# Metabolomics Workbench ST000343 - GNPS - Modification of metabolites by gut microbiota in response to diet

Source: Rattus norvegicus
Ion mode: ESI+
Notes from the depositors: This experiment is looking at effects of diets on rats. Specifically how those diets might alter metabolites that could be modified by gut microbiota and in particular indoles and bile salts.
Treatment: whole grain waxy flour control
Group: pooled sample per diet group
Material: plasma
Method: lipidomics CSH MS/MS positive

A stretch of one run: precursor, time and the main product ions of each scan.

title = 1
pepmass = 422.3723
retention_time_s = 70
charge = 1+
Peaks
(59.056 | 384)
(100.111 | 999)
(100.139 | 182)
(138.128 | 163)
(146.051 | 106)
(172.007 | 122)
(181.151 | 212)
(192.086 | 280)
(197.202 | 481)
(220.113 | 143)
(297.290 | 960)
(297.327 | 355)
(323.274 | 371)
(331.824 | 111)

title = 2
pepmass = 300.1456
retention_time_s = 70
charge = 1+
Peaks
(87.070 | 122)
(93.058 | 149)
(106.064 | 999)
(106.091 | 188)
(118.920 | 34)
(144.162 | 37)
(150.037 | 64)
(234.111 | 34)
(241.241 | 152)
(259.230 | 40)
(282.130 | 318)
(296.778 | 34)

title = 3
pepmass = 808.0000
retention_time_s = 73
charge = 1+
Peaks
(104.118 | 177)
(168.207 | 203)
(197.199 | 183)
(230.905 | 158)
(240.801 | 999)
(240.951 | 270)
(265.114 | 160)
(343.228 | 204)
(354.984 | 197)
(386.123 | 172)
(569.151 | 180)
(746.465 | 186)
(760.729 | 161)
(792.166 | 168)

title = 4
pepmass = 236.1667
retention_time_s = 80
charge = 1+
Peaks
(56.048 | 833)
(59.032 | 999)
(59.049 | 340)
(81.055 | 835)
(81.093 | 249)
(140.855 | 248)
(176.835 | 257)
(180.162 | 254)

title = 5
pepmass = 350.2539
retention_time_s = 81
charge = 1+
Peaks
(59.028 | 999)
(59.044 | 305)
(73.088 | 134)
(87.077 | 212)
(115.124 | 167)
(147.098 | 143)
(151.066 | 181)
(161.956 | 112)
(187.843 | 123)
(189.122 | 270)
(202.886 | 115)
(276.304 | 111)
(280.088 | 123)
(326.407 | 133)

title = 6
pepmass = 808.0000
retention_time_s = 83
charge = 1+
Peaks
(203.967 | 67)
(233.136 | 69)
(260.023 | 67)
(263.102 | 188)
(311.289 | 72)
(340.036 | 67)
(391.220 | 69)
(495.602 | 67)
(504.813 | 68)
(676.048 | 68)
(693.904 | 78)
(700.107 | 74)
(726.115 | 66)
(807.998 | 999)

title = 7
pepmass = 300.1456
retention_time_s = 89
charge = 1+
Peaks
(69.069 | 140)
(87.059 | 240)
(87.087 | 65)
(90.962 | 137)
(90.999 | 77)
(93.062 | 326)
(93.101 | 53)
(106.064 | 999)
(119.009 | 77)
(147.030 | 112)
(176.038 | 93)
(196.064 | 59)
(214.880 | 46)
(272.857 | 50)

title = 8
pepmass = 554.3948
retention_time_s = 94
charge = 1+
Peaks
(56.935 | 164)
(60.078 | 249)
(104.110 | 921)
(118.882 | 144)
(184.072 | 999)
(184.110 | 257)
(184.144 | 192)
(208.081 | 135)
(220.217 | 137)
(301.925 | 145)
(406.354 | 135)
(478.330 | 174)
(496.358 | 354)
(497.027 | 190)

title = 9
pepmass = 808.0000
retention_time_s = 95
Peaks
(69.040 | 116)
(92.105 | 114)
(100.981 | 102)
(161.032 | 248)
(171.888 | 94)
(206.072 | 114)
(425.656 | 111)
(457.084 | 146)
(462.975 | 92)
(605.099 | 181)
(755.808 | 175)
(803.617 | 93)
(805.687 | 93)
(808.006 | 999)

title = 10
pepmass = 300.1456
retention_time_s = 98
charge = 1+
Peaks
(45.039 | 104)
(71.093 | 74)
(93.057 | 658)
(106.066 | 999)
(123.888 | 112)
(157.088 | 211)
(180.038 | 54)
(180.078 | 243)
(221.743 | 52)
(235.739 | 47)
(241.127 | 274)
(241.169 | 72)
(277.882 | 66)
(277.968 | 54)

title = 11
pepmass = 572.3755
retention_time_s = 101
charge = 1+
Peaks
(45.035 | 176)
(59.063 | 141)
(59.081 | 88)
(86.103 | 254)
(104.107 | 990)
(105.129 | 102)
(123.097 | 100)
(134.905 | 96)
(165.142 | 157)
(184.072 | 999)
(187.181 | 83)
(258.116 | 203)
(389.300 | 185)
(453.794 | 87)

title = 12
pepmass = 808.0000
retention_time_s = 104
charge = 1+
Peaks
(46.947 | 68)
(80.071 | 75)
(88.914 | 65)
(100.058 | 111)
(313.777 | 65)
(404.708 | 73)
(413.323 | 55)
(479.924 | 48)
(558.163 | 52)
(577.365 | 64)
(596.316 | 52)
(622.247 | 47)
(695.981 | 52)
(807.989 | 999)
